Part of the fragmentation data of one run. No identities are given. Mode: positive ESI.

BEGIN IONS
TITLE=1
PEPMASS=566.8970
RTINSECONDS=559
111.047 14
158.963 54
176.976 14
179.069 18
205.092 21
226.954 100
228.958 19
294.948 19
300.891 15
310.305 18
323.881 26
328.327 20
338.162 17
406.864 14
409.820 23
520.571 16
528.521 15
532.366 22
END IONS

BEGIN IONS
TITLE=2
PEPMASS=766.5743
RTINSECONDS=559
158.968 7
164.010 14
166.016 5
184.075 100
185.081 14
187.074 5
400.833 6
506.357 6
603.543 5
625.510 5
697.541 5
707.499 9
708.505 6
709.513 8
721.498 7
723.504 7
764.573 5
766.578 14
END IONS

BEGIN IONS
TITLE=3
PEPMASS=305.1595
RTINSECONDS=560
91.058 45
213.255 48
262.146 32
290.200 38
305.163 100
END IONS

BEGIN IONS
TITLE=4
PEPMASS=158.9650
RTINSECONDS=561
118.019 28
128.053 15
129.055 46
135.857 4
144.078 9
145.076 100
146.087 39
END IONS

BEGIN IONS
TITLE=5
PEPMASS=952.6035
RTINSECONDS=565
472.890 6
702.854 7
726.739 6
766.917 8
780.543 6
782.564 7
807.588 6
808.544 6
809.569 6
840.574 7
848.654 7
884.613 100
885.622 51
886.621 29
887.598 9
906.598 17
908.593 8
949.616 6
END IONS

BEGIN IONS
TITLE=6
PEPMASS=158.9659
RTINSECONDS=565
104.049 48
106.062 53
118.066 48
130.083 59
131.061 50
145.074 38
146.087 100
END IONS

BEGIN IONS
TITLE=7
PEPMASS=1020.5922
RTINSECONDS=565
388.251 11
407.294 11
472.885 11
500.356 10
582.850 11
747.471 13
747.536 12
770.614 11
818.614 12
865.071 10
880.676 19
884.622 100
885.617 63
886.629 15
887.610 13
931.709 11
933.532 13
951.575 12
END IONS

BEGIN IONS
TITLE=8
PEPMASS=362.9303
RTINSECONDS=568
90.979 66
158.963 100
158.986 55
160.970 52
177.103 91
226.952 93
232.063 54
266.020 7
267.281 22
276.181 37
282.869 63
317.204 37
345.302 17
361.225 50
END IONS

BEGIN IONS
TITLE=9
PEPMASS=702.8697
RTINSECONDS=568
184.070 53
226.952 81
294.942 36
316.995 24
339.293 91
340.294 44
362.932 51
364.272 38
365.276 25
430.915 100
462.315 23
543.504 21
561.529 44
562.549 19
566.896 32
645.291 31
660.306 23
699.524 21
END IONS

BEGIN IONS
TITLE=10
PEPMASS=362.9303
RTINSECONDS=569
90.977 41
119.088 52
148.119 42
158.965 100
160.962 43
162.052 33
226.954 88
230.061 34
242.055 38
335.174 37
345.199 23
END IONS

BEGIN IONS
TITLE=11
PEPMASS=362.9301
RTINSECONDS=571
90.977 60
107.969 76
152.143 60
158.967 100
159.974 42
161.020 56
184.081 64
226.944 45
262.100 35
284.293 51
316.198 43
358.929 53
END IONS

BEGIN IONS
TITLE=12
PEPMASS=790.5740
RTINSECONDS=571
146.984 7
184.075 100
185.076 14
226.955 9
603.548 7
604.539 12
605.556 19
606.553 12
607.498 8
729.488 18
730.499 17
731.502 14
732.516 10
733.521 12
735.519 7
786.592 14
788.558 15
790.580 23
END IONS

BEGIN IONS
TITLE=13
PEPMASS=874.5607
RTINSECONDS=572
184.079 30
200.949 19
226.953 22
378.917 21
396.946 20
423.928 17
430.913 18
536.890 17
578.812 16
623.501 24
701.894 17
747.507 20
803.634 25
806.569 100
807.576 61
808.584 19
816.591 18
859.607 17
END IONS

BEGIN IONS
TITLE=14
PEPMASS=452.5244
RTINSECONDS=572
164.940 6
214.267 10
225.191 7
226.959 7
230.922 6
242.288 6
245.152 9
285.133 9
300.891 6
336.177 5
346.268 7
371.157 8
382.290 7
383.291 6
385.173 8
406.415 6
450.998 5
452.524 100
END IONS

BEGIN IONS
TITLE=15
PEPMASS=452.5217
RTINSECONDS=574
121.066 10
135.004 9
165.055 7
194.121 9
203.110 7
205.089 9
226.956 7
228.273 8
242.281 7
285.298 7
301.157 10
309.149 8
393.212 11
413.268 7
448.260 7
450.251 8
450.348 6
452.522 100
END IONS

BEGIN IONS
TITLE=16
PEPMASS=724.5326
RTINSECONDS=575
120.968 30
129.988 29
133.106 28
164.009 69
184.075 39
220.169 22
270.977 20
279.270 23
305.876 22
339.301 28
362.956 24
437.887 22
441.241 27
669.482 20
681.487 61
682.495 83
683.233 25
724.525 100
END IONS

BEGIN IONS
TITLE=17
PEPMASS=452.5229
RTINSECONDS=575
121.063 7
123.044 9
158.963 9
166.180 7
187.033 8
191.185 11
226.156 10
226.953 10
228.274 10
251.996 8
278.179 12
303.971 11
372.735 1
385.175 6
393.298 6
397.001 4
405.805 6
452.522 100
END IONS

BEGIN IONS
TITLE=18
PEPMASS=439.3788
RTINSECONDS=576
46.010 1
222.918 7
235.123 2
243.140 8
302.149 7
314.339 7
319.203 7
344.855 8
372.170 7
372.205 8
418.390 2
418.695 5
437.188 5
437.241 11
439.378 100
END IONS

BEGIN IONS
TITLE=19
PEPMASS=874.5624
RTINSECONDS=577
184.074 34
185.075 32
200.955 17
287.042 18
362.927 23
375.214 18
464.397 20
541.419 17
678.772 21
711.237 22
747.504 26
754.299 22
764.285 20
766.575 34
806.574 100
807.579 27
808.588 22
809.571 25
END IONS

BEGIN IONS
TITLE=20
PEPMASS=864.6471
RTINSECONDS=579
207.999 25
226.947 32
292.074 22
302.302 21
520.526 19
522.535 61
523.531 28
540.539 100
541.540 72
589.553 25
703.878 23
734.525 23
748.794 21
792.608 29
793.595 29
794.624 30
796.526 28
796.619 24
END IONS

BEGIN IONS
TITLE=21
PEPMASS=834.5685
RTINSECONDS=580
146.983 24
164.009 18
184.074 23
294.946 20
303.233 20
356.900 16
381.298 17
430.919 40
561.528 19
638.454 31
650.590 18
707.504 26
709.526 19
747.511 16
766.580 100
767.577 25
768.589 26
775.523 19
END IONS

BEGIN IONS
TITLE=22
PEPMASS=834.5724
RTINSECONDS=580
184.076 33
200.960 20
265.118 23
270.993 20
361.283 21
388.298 19
430.923 38
686.786 21
697.534 25
707.504 38
708.501 19
766.581 100
767.596 44
768.589 27
771.493 18
775.550 24
776.615 28
832.593 19
END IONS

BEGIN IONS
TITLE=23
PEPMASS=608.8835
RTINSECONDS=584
135.009 19
158.966 68
180.072 19
200.952 100
226.953 34
243.939 17
265.968 17
268.946 15
270.982 37
283.321 27
336.927 16
356.873 19
360.836 20
517.746 19
562.821 19
590.645 17
598.473 21
605.387 21
END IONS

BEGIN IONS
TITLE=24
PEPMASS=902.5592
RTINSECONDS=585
197.967 39
226.954 42
325.111 38
430.924 68
707.502 49
724.482 43
766.588 100
767.576 48
768.558 38
768.595 49
769.587 39
792.609 49
831.643 47
835.606 61
835.624 50
836.697 40
899.640 67
900.644 56
END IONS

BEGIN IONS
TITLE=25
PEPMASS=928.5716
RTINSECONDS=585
226.960 25
380.968 18
420.914 18
447.923 20
700.266 19
702.875 16
769.736 21
790.570 20
791.570 18
792.594 100
792.713 21
793.594 38
796.526 27
806.593 17
816.600 19
859.607 16
860.610 22
879.483 16
END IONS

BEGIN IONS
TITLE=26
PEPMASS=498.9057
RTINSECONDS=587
90.985 13
158.931 13
158.965 100
165.048 13
208.958 14
226.952 38
291.228 12
294.942 15
297.126 13
298.920 16
315.148 11
322.879 10
325.308 14
350.839 12
364.881 12
402.844 12
496.331 13
496.553 13
END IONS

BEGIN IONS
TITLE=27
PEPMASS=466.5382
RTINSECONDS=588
129.990 3
135.004 5
174.941 5
214.247 6
222.912 5
277.148 4
280.924 5
289.126 5
295.140 4
325.786 3
335.276 3
395.227 4
398.311 6
405.300 3
464.299 3
464.517 5
464.547 6
466.539 100
END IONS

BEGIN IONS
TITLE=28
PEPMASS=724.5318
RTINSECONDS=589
120.965 25
145.998 19
164.010 100
182.027 8
226.952 17
279.269 11
337.278 9
339.291 12
386.247 18
390.279 10
441.241 14
561.529 20
583.503 13
681.486 92
682.495 38
683.486 11
722.557 9
724.528 75
END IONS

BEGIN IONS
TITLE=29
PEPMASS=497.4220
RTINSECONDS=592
90.975 10
158.965 32
159.971 11
193.091 5
226.955 26
250.264 4
281.943 4
294.938 8
300.880 9
308.146 7
327.142 5
351.189 4
362.861 5
420.685 4
435.363 4
494.546 4
495.267 5
497.421 100
END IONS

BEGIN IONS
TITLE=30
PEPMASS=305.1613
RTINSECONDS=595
60.921 3
91.054 63
91.112 13
168.980 31
212.239 29
213.249 27
229.159 31
238.111 17
239.089 30
274.148 37
290.159 18
305.158 100
END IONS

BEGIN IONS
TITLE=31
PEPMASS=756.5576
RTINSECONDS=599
146.981 35
150.127 8
184.076 100
361.280 7
362.273 10
441.235 8
443.251 8
573.492 18
574.487 10
575.503 7
615.582 9
694.515 7
697.484 26
698.476 8
699.488 13
712.388 6
754.412 7
756.555 63
END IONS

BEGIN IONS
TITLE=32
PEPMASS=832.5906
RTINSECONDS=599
184.077 22
208.003 27
226.953 45
352.899 23
361.274 48
420.893 25
430.920 22
560.289 22
652.544 27
707.508 34
746.484 28
766.579 100
767.583 29
773.503 36
774.517 35
775.518 35
776.613 44
832.584 69
END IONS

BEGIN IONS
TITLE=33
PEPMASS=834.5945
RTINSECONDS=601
164.009 23
177.170 22
184.076 36
297.294 21
362.920 20
394.930 25
413.155 21
467.529 21
498.906 25
566.899 69
708.755 23
766.581 48
767.586 58
768.263 28
773.509 31
782.566 23
832.591 100
832.696 21
END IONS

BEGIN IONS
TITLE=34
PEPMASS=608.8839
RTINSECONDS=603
123.040 14
135.009 14
158.968 12
200.956 100
226.949 23
249.157 13
268.940 19
270.974 13
271.003 20
299.305 12
310.933 15
320.869 17
329.150 18
336.918 16
375.958 13
401.946 14
543.384 12
606.406 13
END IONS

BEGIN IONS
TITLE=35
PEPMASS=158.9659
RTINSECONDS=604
91.057 55
130.060 37
145.072 67
145.976 47
146.082 100
END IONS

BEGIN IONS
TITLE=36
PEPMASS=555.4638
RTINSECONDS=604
158.973 4
200.953 7
216.920 4
226.957 7
262.900 4
274.181 5
308.901 6
311.295 4
313.184 22
314.194 12
315.194 5
377.055 4
396.906 5
398.887 5
423.842 5
485.361 5
519.818 5
555.464 100
END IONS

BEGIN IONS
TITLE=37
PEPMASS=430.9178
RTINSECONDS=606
123.073 19
137.094 30
151.076 17
158.964 100
160.970 17
165.094 41
173.095 18
177.096 42
178.093 20
205.123 25
206.128 24
223.126 19
226.953 41
261.189 17
275.203 18
303.292 17
311.304 17
345.280 17
END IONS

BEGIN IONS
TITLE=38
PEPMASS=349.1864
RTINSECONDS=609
107.067 24
125.004 23
181.125 14
184.073 9
191.155 7
224.889 11
293.174 17
305.142 17
347.254 8
349.188 100
END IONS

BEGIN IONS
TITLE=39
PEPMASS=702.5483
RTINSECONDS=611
184.075 58
226.954 39
227.959 13
261.263 11
279.272 20
294.946 17
339.292 100
340.294 46
362.931 11
364.265 62
365.264 37
390.280 12
430.918 37
462.303 15
498.904 13
561.529 28
562.531 22
702.543 51
END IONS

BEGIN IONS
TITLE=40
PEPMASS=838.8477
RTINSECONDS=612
184.076 100
226.953 81
294.943 45
362.930 82
430.921 88
498.900 69
566.892 62
573.519 42
638.841 44
703.474 81
749.355 45
766.585 58
769.633 47
772.539 44
782.563 49
808.589 42
835.684 74
836.654 70
END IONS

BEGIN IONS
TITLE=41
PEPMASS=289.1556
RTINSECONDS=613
121.967 56
163.016 39
184.889 49
253.147 15
265.047 100
267.812 40
274.148 32
276.165 40
END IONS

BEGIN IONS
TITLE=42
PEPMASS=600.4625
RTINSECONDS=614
123.942 5
135.002 5
158.965 5
177.050 6
216.912 5
226.954 13
247.097 5
270.993 5
311.003 5
332.894 8
362.922 9
397.224 5
492.808 5
527.218 5
532.302 5
532.474 100
533.479 41
534.477 8
END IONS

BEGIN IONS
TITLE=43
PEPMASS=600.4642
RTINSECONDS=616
135.004 9
164.149 12
200.953 23
226.252 10
226.951 11
242.939 8
249.185 11
323.914 8
329.890 8
350.928 8
362.926 9
491.311 9
532.474 100
533.481 29
534.487 12
535.139 8
597.626 8
598.512 10
END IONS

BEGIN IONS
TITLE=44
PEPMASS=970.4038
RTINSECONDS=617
226.950 69
279.179 44
324.082 41
352.918 51
437.271 48
663.091 49
667.245 100
667.745 40
668.252 90
669.247 83
669.760 67
767.595 40
789.888 41
831.609 48
834.594 62
836.678 52
905.776 42
920.800 65
END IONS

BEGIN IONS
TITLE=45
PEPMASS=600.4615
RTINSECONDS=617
100.024 25
150.127 23
158.968 22
196.115 23
226.953 24
239.095 25
259.920 24
378.912 23
385.194 33
502.410 23
514.441 28
532.477 100
533.478 48
534.470 42
558.573 23
598.478 23
598.780 23
598.877 24
END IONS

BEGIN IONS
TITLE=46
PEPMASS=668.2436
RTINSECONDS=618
134.999 47
136.114 50
226.951 88
336.926 52
379.931 51
382.111 46
388.945 40
457.339 57
462.874 52
516.398 49
532.473 81
533.391 49
535.862 42
559.485 47
569.783 42
621.327 43
625.257 49
668.239 100
END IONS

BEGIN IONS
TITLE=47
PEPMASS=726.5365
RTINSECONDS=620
119.086 100
129.054 18
133.062 10
135.079 9
164.009 20
249.259 10
281.011 7
308.303 7
337.285 7
339.297 17
390.278 11
413.333 11
547.408 16
664.466 9
681.479 25
682.484 8
685.438 8
724.528 8
END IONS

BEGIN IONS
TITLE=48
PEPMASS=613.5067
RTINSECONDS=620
151.143 3
200.952 3
226.947 3
230.928 4
254.161 3
265.848 4
265.968 3
270.988 4
477.162 3
510.567 5
515.385 3
519.505 4
536.277 3
545.222 4
582.908 3
610.383 4
611.287 3
613.508 100
END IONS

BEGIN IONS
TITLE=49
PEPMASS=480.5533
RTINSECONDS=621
150.132 3
229.274 3
242.292 3
270.325 3
273.282 2
277.095 2
284.347 4
287.163 4
291.153 2
301.886 3
308.216 2
336.174 3
343.216 2
353.273 4
374.285 2
374.809 3
476.666 3
480.555 100
END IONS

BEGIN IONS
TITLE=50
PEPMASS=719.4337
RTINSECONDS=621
90.977 33
109.107 33
174.957 34
184.076 100
185.075 36
186.082 34
226.955 78
244.982 40
315.003 38
327.189 33
336.926 36
380.949 41
398.882 47
554.294 31
558.800 33
648.574 43
717.418 39
719.436 59
END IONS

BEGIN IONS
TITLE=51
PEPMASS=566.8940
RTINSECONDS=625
90.977 7
129.985 7
158.965 27
159.974 6
160.977 7
189.159 8
193.080 7
226.954 100
227.954 10
246.113 7
255.228 7
265.277 7
282.281 8
294.949 13
522.566 6
564.361 7
564.593 6
565.364 7
END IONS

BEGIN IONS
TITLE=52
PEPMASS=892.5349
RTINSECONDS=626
158.968 26
226.953 26
270.001 29
273.183 22
294.959 24
297.287 25
516.941 22
629.584 22
631.733 21
699.497 21
702.881 21
756.563 100
756.617 50
757.563 69
757.683 22
758.557 21
821.635 22
824.556 36
END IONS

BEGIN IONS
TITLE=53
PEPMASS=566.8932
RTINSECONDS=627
135.002 10
158.967 56
226.954 100
227.954 10
252.261 9
254.158 9
282.315 16
294.935 9
294.962 11
297.140 9
307.123 11
311.326 11
347.169 9
463.261 10
518.829 11
521.598 22
564.395 9
565.333 8
END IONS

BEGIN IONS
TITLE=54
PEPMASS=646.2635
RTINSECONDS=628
165.048 30
167.991 30
174.946 42
195.107 31
200.949 58
226.956 36
239.995 30
251.093 38
308.905 32
309.979 30
319.260 35
323.140 29
361.221 33
391.851 39
416.897 30
443.205 30
504.786 32
646.267 100
END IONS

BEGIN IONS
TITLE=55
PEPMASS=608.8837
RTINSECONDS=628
135.005 47
150.129 22
179.109 21
200.956 100
202.953 19
209.078 20
213.051 15
226.949 41
253.084 18
265.984 16
270.976 25
271.977 15
283.318 15
284.307 16
296.931 19
336.932 22
606.518 15
606.896 16
END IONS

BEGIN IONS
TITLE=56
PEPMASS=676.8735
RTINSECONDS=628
129.990 21
135.002 24
158.958 21
184.084 24
185.081 25
197.158 26
200.954 88
201.964 24
216.919 25
219.030 22
226.954 100
265.962 22
270.982 45
314.294 26
336.933 35
339.007 21
390.863 22
543.323 25
END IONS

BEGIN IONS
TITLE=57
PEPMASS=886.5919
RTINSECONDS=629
188.091 75
206.102 43
219.749 43
220.039 43
270.983 45
304.086 50
394.903 46
395.215 56
406.889 42
544.340 42
583.517 100
584.511 43
584.544 56
746.503 73
756.557 64
782.579 68
783.581 82
816.548 52
END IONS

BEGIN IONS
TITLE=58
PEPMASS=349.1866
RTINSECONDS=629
213.022 16
278.146 16
292.265 18
333.206 19
334.151 14
336.155 23
349.184 100
END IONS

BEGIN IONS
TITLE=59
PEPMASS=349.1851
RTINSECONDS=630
262.255 25
347.165 38
347.249 23
349.184 100
END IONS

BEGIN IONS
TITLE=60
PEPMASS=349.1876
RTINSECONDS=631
171.067 12
213.010 12
217.085 12
303.312 4
304.200 17
349.185 100
END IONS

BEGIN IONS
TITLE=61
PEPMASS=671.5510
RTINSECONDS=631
136.010 6
158.966 9
197.978 6
216.926 7
226.953 20
265.965 13
270.977 11
284.911 6
329.240 6
362.943 6
402.964 7
473.443 6
534.498 6
556.818 6
605.470 6
620.424 7
669.334 7
671.553 100
END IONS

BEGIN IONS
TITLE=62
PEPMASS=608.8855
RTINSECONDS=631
135.008 14
158.963 15
200.952 100
202.954 11
226.951 18
266.972 11
270.980 22
313.194 11
336.931 17
337.043 13
357.163 14
471.358 13
542.489 12
570.458 11
605.460 13
605.548 13
606.386 20
606.431 14
END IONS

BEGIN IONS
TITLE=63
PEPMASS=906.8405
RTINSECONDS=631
158.964 23
226.955 55
326.066 48
362.931 51
363.942 23
430.920 100
458.915 23
481.235 21
498.906 34
499.900 20
566.889 20
567.875 20
647.565 36
703.480 35
750.537 20
766.212 23
773.530 22
784.577 21
END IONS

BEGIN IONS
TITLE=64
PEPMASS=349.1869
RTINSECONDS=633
142.953 17
166.932 13
179.066 16
228.157 13
285.106 13
335.138 17
347.217 15
349.184 100
END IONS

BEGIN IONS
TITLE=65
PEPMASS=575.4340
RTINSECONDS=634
119.085 5
122.077 5
123.044 5
158.963 12
167.071 5
174.951 5
195.096 5
255.120 7
351.183 7
367.928 5
371.173 6
435.317 5
443.218 8
463.270 5
463.306 17
504.447 6
573.520 9
575.434 100
END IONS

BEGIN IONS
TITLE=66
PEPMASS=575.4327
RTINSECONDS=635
123.047 21
151.082 24
176.069 24
226.944 22
228.951 19
237.151 19
284.300 20
316.145 21
322.272 21
346.869 36
351.197 19
360.235 26
463.304 21
481.296 21
491.360 19
573.497 29
573.530 29
575.435 100
END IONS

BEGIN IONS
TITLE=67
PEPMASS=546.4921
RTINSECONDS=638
138.062 15
146.978 12
180.072 13
195.137 12
197.079 13
219.104 14
223.099 14
226.944 12
278.149 16
345.155 15
359.174 13
501.461 13
508.352 13
543.815 15
544.342 13
544.412 16
544.897 15
546.489 100
END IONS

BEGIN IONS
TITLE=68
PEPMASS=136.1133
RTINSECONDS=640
91.042 5
93.059 10
94.072 5
103.054 5
104.049 5
105.064 6
106.068 41
107.074 9
108.082 5
118.068 6
120.081 63
121.090 100
122.092 19
123.096 5
132.081 5
133.083 5
134.097 17
136.115 22
END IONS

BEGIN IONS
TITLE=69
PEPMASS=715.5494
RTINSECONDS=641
135.010 10
197.981 9
198.954 9
200.955 8
226.960 10
242.935 9
243.947 8
309.993 10
313.930 12
321.126 8
340.089 8
364.953 8
395.207 9
647.566 100
648.569 48
649.566 13
713.537 11
713.638 8
END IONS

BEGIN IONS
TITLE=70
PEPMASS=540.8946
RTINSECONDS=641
129.985 29
132.989 23
133.090 35
135.002 29
158.964 34
178.095 23
193.091 25
197.086 23
200.955 100
202.985 40
221.974 31
230.925 31
265.965 26
268.959 24
362.854 23
470.361 21
501.421 22
507.294 34
END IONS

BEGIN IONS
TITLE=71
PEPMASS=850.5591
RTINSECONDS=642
146.981 18
158.965 43
184.077 27
226.953 75
227.954 16
228.967 17
242.927 17
265.955 18
570.881 20
602.835 21
647.573 25
723.500 36
724.499 16
781.570 16
782.575 100
782.647 17
783.584 40
848.718 17
END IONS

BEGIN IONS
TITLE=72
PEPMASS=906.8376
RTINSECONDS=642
158.966 38
226.954 68
282.130 36
283.194 40
326.064 100
362.928 81
430.918 87
498.901 51
502.794 37
508.927 41
550.781 48
566.886 98
601.509 47
601.549 60
634.888 39
705.120 36
756.555 37
782.577 50
END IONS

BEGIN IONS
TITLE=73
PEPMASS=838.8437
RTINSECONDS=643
158.966 17
161.116 15
173.082 16
184.070 14
226.954 37
294.939 35
362.930 100
363.950 18
430.920 99
447.312 17
498.908 38
500.917 16
706.791 20
766.604 15
772.361 16
772.523 23
778.590 16
835.714 15
END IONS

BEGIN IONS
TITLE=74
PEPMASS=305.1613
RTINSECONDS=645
91.055 36
191.929 35
212.241 46
213.240 26
247.094 31
248.131 27
276.155 24
278.136 19
287.173 30
289.214 9
290.187 37
305.157 100
END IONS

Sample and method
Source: Homo sapiens
MS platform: maXis
This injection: extract: ethyl acetate then methanol; method: Bruker maXis qTOF, positive mode, LC-MS/MS; clinical group: cystic fibrosis; material: sputum
Title: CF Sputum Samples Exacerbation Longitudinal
